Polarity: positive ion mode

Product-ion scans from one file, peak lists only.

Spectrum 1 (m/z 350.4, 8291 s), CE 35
340.1	31
332.0	69
327.9	33
326.9	79
326.3	39
324.8	38
323.8	41
322.9	27
321.7	34
308.9	56
307.8	24
306.9	62
305.8	100
290.0	38
280.0	24
276.1	32
275.0	24
259.8	23

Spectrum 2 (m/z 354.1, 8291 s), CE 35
354.0	100
351.8	19
345.1	25
344.3	30
335.8	76
330.9	74
329.9	23
328.8	27
327.8	40
326.9	31
318.1	24
313.0	41
312.0	29
310.9	39
309.9	65
300.7	20
294.1	21
283.0	32

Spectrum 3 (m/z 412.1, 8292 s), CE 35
411.7	85
409.8	9
403.7	10
402.8	15
400.4	11
393.9	32
388.9	16
387.9	18
386.8	32
385.6	84
370.9	15
370.0	20
368.9	73
367.8	100
351.0	14
349.9	15
339.5	9
321.9	9

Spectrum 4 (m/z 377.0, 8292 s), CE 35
376.9	100
368.5	20
367.3	20
358.9	39
353.7	44
351.7	22
350.6	30
349.6	15
335.8	30
334.6	17
333.8	38
332.8	67
332.0	60
317.2	16
307.8	17
305.9	18
304.9	26
304.0	27

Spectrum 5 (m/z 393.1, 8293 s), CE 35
392.8	100
383.6	23
374.9	42
366.6	35
364.6	23
351.6	49
349.9	37
348.9	59
337.0	41
335.9	37
320.9	23
320.1	29
318.8	26
303.0	40
279.9	23
278.8	33
149.9	40
148.9	78

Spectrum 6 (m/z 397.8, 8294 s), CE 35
397.8	82
389.5	20
387.8	24
380.1	39
379.0	44
374.9	45
373.9	47
373.1	27
371.8	27
356.1	100
354.8	21
353.9	39
353.0	43
341.0	25
338.0	21
323.0	57
320.9	46
310.2	46

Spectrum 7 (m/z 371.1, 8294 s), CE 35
355.1	75
352.9	100
347.8	64
346.8	25
345.7	23
344.7	34
343.0	20
330.0	47
328.8	36
327.9	34
326.8	69
313.0	20
311.0	21
310.1	24
301.8	18
301.0	18
300.0	16
296.7	19

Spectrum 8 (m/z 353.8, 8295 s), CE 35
353.9	66
351.1	19
347.7	30
344.3	19
335.0	70
330.7	42
329.8	100
327.7	29
326.3	30
324.9	20
312.0	53
310.9	35
309.9	30
309.1	52
297.0	22
291.9	19
283.1	28
279.6	22

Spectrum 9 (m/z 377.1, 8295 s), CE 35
376.9	45
367.6	17
365.1	13
358.9	48
353.8	24
353.0	15
350.7	27
350.0	19
348.8	16
335.9	27
333.8	40
332.9	100
331.8	22
321.0	16
318.9	13
316.9	15
303.0	15
262.8	15

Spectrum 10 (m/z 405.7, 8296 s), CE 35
405.8	71
396.3	26
388.2	36
387.0	100
381.7	90
379.9	37
379.0	47
378.0	29
376.9	28
364.0	72
363.0	51
362.1	71
360.9	84
348.4	39
347.0	44
333.2	40
331.9	31
316.0	36

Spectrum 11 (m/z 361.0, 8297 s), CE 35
360.9	100
352.0	27
343.1	47
342.4	48
337.8	70
335.8	34
334.7	70
334.0	31
320.0	46
319.1	39
317.9	64
316.8	96
316.1	55
303.1	29
301.1	30
289.9	55
288.9	36
244.1	27

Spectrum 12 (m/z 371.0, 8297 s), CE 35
370.7	100
365.7	16
360.9	23
355.2	33
353.1	51
352.3	18
347.8	40
347.0	23
345.8	16
344.6	14
330.1	29
328.8	43
327.7	22
326.9	46
315.0	14
312.0	17
311.1	13
295.0	15

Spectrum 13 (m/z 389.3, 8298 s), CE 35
379.8	37
370.9	85
365.6	100
364.9	27
363.9	44
362.8	45
360.8	29
348.9	28
347.9	87
347.1	36
346.0	60
345.0	93
344.2	36
330.0	26
329.1	34
328.2	35
316.9	36
314.9	27

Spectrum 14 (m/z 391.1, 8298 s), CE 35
390.9	100
385.5	24
381.8	18
373.5	21
372.6	38
368.6	16
367.7	27
365.8	28
364.7	27
349.8	26
349.1	23
347.8	29
346.9	74
331.0	16
319.7	18
318.9	31
318.0	34
317.0	18

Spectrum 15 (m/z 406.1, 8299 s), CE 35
406.0	86
396.8	29
387.9	100
382.7	33
380.6	23
379.8	34
377.8	35
365.0	26
364.2	34
362.8	38
362.1	36
361.3	33
334.9	22
333.7	25
332.7	20
331.7	24
316.9	20
315.8	26

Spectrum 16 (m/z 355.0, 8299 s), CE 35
354.7	23
345.8	5
344.7	11
339.1	7
337.1	11
331.8	8
328.7	8
326.8	4
313.1	5
310.8	12
293.0	5
284.9	100
283.1	4
268.9	8
267.1	25
264.8	3

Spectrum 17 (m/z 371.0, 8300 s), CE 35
370.8	100
365.9	24
365.1	23
361.8	11
358.9	18
355.0	19
353.1	44
352.4	24
347.8	30
347.1	17
344.8	23
329.5	27
328.0	20
326.8	29
315.0	13
313.0	13
310.3	25
299.0	16

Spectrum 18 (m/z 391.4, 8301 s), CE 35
385.7	20
382.0	17
373.0	90
368.9	18
367.6	96
364.7	25
364.0	25
349.9	63
348.7	19
347.8	57
346.6	100
337.9	17
331.0	17
330.3	22
319.0	25
317.0	28
279.4	26
148.9	45

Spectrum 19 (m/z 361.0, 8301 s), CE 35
360.8	100
355.6	23
351.6	23
342.9	65
337.8	36
335.8	26
334.8	29
332.7	32
319.9	30
318.8	27
317.8	48
316.9	84
316.0	49
301.0	22
290.0	21
289.0	32
287.0	21
272.1	20

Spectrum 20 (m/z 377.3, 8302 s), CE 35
359.0	45
353.9	32
353.1	18
351.7	29
350.8	29
349.7	19
348.8	22
335.8	48
334.8	20
333.9	47
332.9	100
331.7	15
321.0	14
319.3	19
316.9	16
304.8	22
303.9	18
302.9	19

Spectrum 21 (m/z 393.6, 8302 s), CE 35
393.9	33
374.8	100
369.6	77
367.7	32
366.8	23
365.7	35
351.9	41
349.9	53
348.9	66
337.0	64
334.0	22
332.9	29
321.9	23
320.9	41
319.9	29
319.0	23
305.9	30
302.9	37

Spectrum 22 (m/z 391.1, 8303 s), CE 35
383.7	26
381.0	64
372.7	88
367.7	51
367.0	27
365.0	35
364.0	22
363.0	34
350.0	63
349.2	25
347.9	53
346.9	100
346.0	26
334.9	29
331.0	28
319.7	23
318.8	34
317.9	51

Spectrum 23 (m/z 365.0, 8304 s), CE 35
364.8	100
356.9	15
355.6	23
354.8	18
346.9	27
346.2	30
341.9	24
339.8	34
338.6	24
336.8	26
324.0	14
323.0	17
321.9	42
320.8	66
319.9	41
306.2	28
294.0	16
292.8	14

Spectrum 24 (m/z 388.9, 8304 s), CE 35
388.8	100
379.0	31
371.2	75
370.0	36
365.7	33
364.8	49
362.8	24
362.0	21
347.9	38
346.9	20
346.1	33
345.0	48
344.0	41
333.2	23
332.1	20
328.0	21
316.0	27
272.1	22

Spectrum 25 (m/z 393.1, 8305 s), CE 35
392.7	100
383.0	39
374.8	55
369.8	57
366.8	45
364.9	24
351.7	43
349.9	58
348.9	70
337.2	64
335.9	35
320.2	34
318.9	36
302.9	47
280.0	34
279.0	27
149.8	53
148.9	82

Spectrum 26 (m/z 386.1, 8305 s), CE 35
385.8	100
380.8	11
376.8	25
367.8	32
362.8	24
360.9	8
359.8	16
359.1	10
344.7	10
343.0	10
341.9	29
340.8	6
329.0	12
327.9	10
314.9	7
313.9	11
311.9	9
298.2	8

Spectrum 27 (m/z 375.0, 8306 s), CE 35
374.9	88
364.7	42
358.2	37
357.1	52
356.4	27
351.7	99
349.6	31
348.8	44
346.9	35
334.6	29
333.6	58
331.9	71
331.0	100
330.2	72
318.3	34
315.1	27
302.9	28
301.0	29

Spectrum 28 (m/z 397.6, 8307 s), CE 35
397.9	45
388.0	27
379.8	31
378.9	65
373.8	100
371.8	51
370.3	32
356.2	62
355.4	56
353.9	52
352.9	79
341.0	46
340.0	30
338.3	24
323.0	27
322.3	30
320.8	91
310.0	24

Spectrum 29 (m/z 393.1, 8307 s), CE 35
393.0	91
383.5	23
374.8	94
366.8	41
364.8	35
351.9	42
349.9	65
349.1	100
347.8	23
337.2	27
334.2	29
320.3	34
319.1	24
302.7	52
279.9	38
166.9	25
149.8	27
148.9	57

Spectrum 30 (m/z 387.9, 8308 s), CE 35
388.0	100
386.4	39
378.4	29
376.0	31
369.9	63
369.1	51
364.8	75
360.9	31
346.8	31
345.9	35
344.8	39
344.0	51
343.0	36
329.1	24
328.0	44
317.1	28
316.2	39
271.1	36

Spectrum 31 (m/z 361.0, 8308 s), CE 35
360.8	100
357.6	25
351.7	31
343.9	22
343.0	39
342.3	30
337.8	64
335.8	38
334.6	50
319.2	33
317.8	69
316.9	93
315.9	64
304.1	24
301.1	44
290.0	40
287.2	31
244.1	28

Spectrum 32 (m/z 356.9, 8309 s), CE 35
356.7	75
349.9	11
346.6	13
340.1	10
339.0	13
338.1	15
330.9	10
329.0	11
316.0	14
315.0	16
313.8	11
312.8	29
287.0	60
286.0	100
285.0	45
269.1	16
268.2	24
267.2	18

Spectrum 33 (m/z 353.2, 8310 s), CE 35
347.8	24
347.1	18
344.7	26
343.7	19
334.9	83
329.8	100
329.1	24
328.0	28
326.8	35
325.0	32
312.0	41
310.9	24
310.0	35
308.8	64
295.0	19
287.4	17
282.1	52
276.8	27

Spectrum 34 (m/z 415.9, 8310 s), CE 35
415.7	100
406.8	20
398.0	50
392.6	67
389.7	17
375.0	46
373.9	19
373.1	19
371.8	42
358.0	17
356.0	25
345.9	15
345.0	36
343.0	15
341.9	16
331.6	16
328.2	18
327.1	23

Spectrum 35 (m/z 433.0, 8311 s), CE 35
433.1	31
415.1	55
414.2	11
409.7	24
407.5	12
406.6	16
392.0	12
390.0	30
388.9	32
373.0	11
362.8	14
361.0	12
360.0	18
358.1	12
342.7	12
323.0	57
320.9	100
319.0	23

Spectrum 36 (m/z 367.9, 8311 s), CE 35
367.8	100
365.2	15
362.8	33
358.7	32
350.0	41
349.2	49
344.9	29
343.9	16
342.8	24
341.7	36
326.9	21
326.0	39
324.9	22
323.9	55
323.1	27
297.6	16
293.2	17
279.7	20

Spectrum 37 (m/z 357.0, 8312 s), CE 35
356.9	100
354.8	15
353.7	21
338.7	44
331.9	15
330.8	15
330.0	16
317.0	14
315.9	21
313.9	16
312.9	35
312.2	19
287.0	64
286.1	76
285.0	45
269.0	26
268.1	18
267.1	16

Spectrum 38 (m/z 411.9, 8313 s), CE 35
411.8	31
402.9	7
402.1	10
397.3	11
394.1	19
393.1	12
388.7	9
388.0	23
386.7	14
385.6	56
384.0	11
369.9	24
368.9	30
367.7	100
354.2	9
350.9	7
349.9	12
338.0	9

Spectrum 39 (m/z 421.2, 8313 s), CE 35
420.8	59
407.6	20
403.0	49
398.7	23
397.5	35
395.8	27
394.9	23
381.0	28
379.9	50
377.9	40
376.9	42
365.1	22
349.8	58
348.6	27
347.3	19
335.9	21
332.0	100
330.9	25

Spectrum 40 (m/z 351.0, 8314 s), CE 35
350.9	100
347.9	24
346.2	37
341.9	30
338.9	21
333.1	48
332.4	18
327.7	90
325.8	39
324.7	92
322.9	33
309.9	47
308.8	32
307.8	58
306.7	77
292.8	24
275.0	42
273.1	18

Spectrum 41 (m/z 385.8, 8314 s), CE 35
385.9	100
376.2	14
368.0	53
366.9	67
362.8	22
361.8	24
360.5	19
359.5	24
343.8	35
342.9	24
341.9	30
341.0	20
329.1	14
326.2	17
315.2	15
314.0	14
311.3	14
258.6	15

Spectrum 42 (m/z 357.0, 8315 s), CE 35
356.8	100
354.4	9
347.7	9
339.0	24
338.2	15
333.9	11
333.0	9
331.9	13
330.4	17
328.9	17
316.0	8
315.1	10
314.0	8
312.9	38
286.9	68
286.0	22
285.0	14
269.1	9

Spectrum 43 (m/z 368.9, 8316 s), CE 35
368.9	100
358.7	28
350.8	27
350.1	27
346.0	51
344.7	52
342.7	43
340.9	31
328.0	27
327.1	61
325.9	31
325.0	46
324.0	40
311.9	29
310.2	23
298.6	33
295.0	24
280.8	30

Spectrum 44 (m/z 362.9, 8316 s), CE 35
362.8	72
360.9	20
355.6	19
353.1	20
345.0	38
344.1	52
339.8	42
338.8	33
337.7	19
336.8	50
321.0	27
319.8	76
318.8	100
317.9	69
306.1	22
302.9	23
290.9	26
289.3	32

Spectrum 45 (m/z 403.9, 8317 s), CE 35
403.8	99
394.9	25
394.2	36
385.9	100
385.0	55
380.7	26
379.8	78
378.8	31
362.8	67
361.0	53
359.9	72
359.1	52
344.2	40
343.1	63
331.2	44
330.1	35
329.2	28
285.7	27

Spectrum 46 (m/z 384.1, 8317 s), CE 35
383.7	100
382.3	7
379.0	12
365.9	27
360.9	19
359.8	9
358.9	13
357.8	11
357.0	12
355.8	14
343.8	11
343.1	17
342.0	17
340.9	17
339.9	21
328.1	10
311.8	8
310.1	7

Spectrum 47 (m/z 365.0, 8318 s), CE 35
364.8	100
361.8	16
356.9	16
355.6	18
347.0	55
341.9	28
341.2	15
338.9	28
336.9	31
324.0	15
322.9	18
321.9	37
321.0	71
320.3	39
307.1	16
292.8	15
291.9	14
277.0	15

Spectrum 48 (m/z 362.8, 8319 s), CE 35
363.0	58
345.1	28
344.1	43
339.9	31
336.7	38
336.0	20
335.0	20
332.1	18
319.8	40
318.9	100
317.9	83
306.0	31
303.1	19
302.1	23
290.9	22
289.9	20
288.0	18
286.0	20

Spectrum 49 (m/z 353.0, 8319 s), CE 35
352.8	53
351.1	14
347.6	24
340.7	14
338.7	13
335.0	31
334.0	15
329.9	48
328.9	19
326.8	24
325.0	16
312.0	27
311.2	23
310.0	22
308.8	45
297.0	16
283.2	14
282.2	100

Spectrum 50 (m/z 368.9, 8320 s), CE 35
368.9	100
362.8	21
358.8	22
351.0	58
350.2	39
345.9	52
344.9	19
343.9	26
342.7	34
327.1	26
325.9	22
324.8	43
324.2	29
311.8	31
310.4	17
308.1	17
298.9	24
293.9	29

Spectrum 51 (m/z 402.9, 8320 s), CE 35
402.9	64
384.9	91
384.2	89
379.8	60
378.5	100
374.9	30
361.7	50
361.0	37
359.1	81
358.0	54
344.1	33
342.1	47
340.2	32
330.1	63
329.0	40
328.2	35
313.0	32
285.9	37

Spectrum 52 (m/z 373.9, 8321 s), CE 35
373.8	28
364.1	4
357.1	100
356.1	10
355.2	11
350.9	10
347.8	6
347.1	8
332.9	7
331.9	7
330.9	5
330.0	8
329.1	8
314.1	9
303.2	5
300.9	6
299.1	5
244.8	7

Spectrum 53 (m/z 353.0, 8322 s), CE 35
352.9	47
349.7	9
347.8	17
342.8	10
335.0	23
329.7	63
328.8	20
327.8	15
326.9	24
324.8	12
314.6	9
312.0	20
311.0	18
309.9	14
308.9	40
308.0	21
295.6	10
282.1	100

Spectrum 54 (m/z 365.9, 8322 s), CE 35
365.8	100
360.1	21
356.7	50
351.0	21
347.9	74
347.1	32
340.9	23
339.9	40
325.1	29
324.0	35
322.9	34
321.9	78
321.0	26
315.0	22
305.1	24
291.9	22
275.9	23
247.6	24

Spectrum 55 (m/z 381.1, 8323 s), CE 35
380.8	100
372.7	15
363.0	35
357.9	19
355.7	17
354.7	27
352.7	15
339.7	15
337.8	23
336.9	28
335.8	12
324.8	11
322.1	12
321.0	12
308.9	20
291.1	26
262.8	12
246.9	16

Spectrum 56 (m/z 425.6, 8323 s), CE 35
425.7	100
410.1	13
407.9	41
406.9	18
402.0	40
399.8	40
399.0	28
385.0	12
383.9	30
382.8	17
381.9	82
380.9	17
370.1	13
366.2	17
349.9	14
338.1	17
334.8	16
307.9	20

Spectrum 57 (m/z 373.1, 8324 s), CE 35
373.0	100
363.9	23
362.7	26
358.4	19
357.1	22
354.9	45
349.8	24
348.9	15
348.0	25
346.9	21
331.9	29
330.8	23
329.7	26
328.8	37
313.0	23
298.9	24
284.7	18
259.9	19

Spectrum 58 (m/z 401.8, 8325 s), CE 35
401.9	85
392.6	40
386.0	25
383.9	63
383.0	100
378.9	26
377.9	43
360.9	33
360.0	44
359.0	46
357.9	67
357.0	37
342.0	24
334.0	24
330.1	37
328.9	30
311.1	21
273.0	30

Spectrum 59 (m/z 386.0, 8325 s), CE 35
385.8	100
377.0	18
367.8	58
362.8	21
361.8	17
360.9	14
359.9	16
357.9	12
344.1	19
342.0	31
341.0	11
329.1	20
325.9	11
316.0	12
315.0	14
312.6	12
310.2	13
270.2	11

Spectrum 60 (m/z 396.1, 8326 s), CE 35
394.5	19
386.1	21
384.8	20
377.8	61
372.7	19
370.7	25
369.7	24
368.0	19
356.8	14
355.4	26
354.1	66
352.9	50
351.7	57
339.8	89
338.7	19
336.1	21
321.9	100
278.0	71
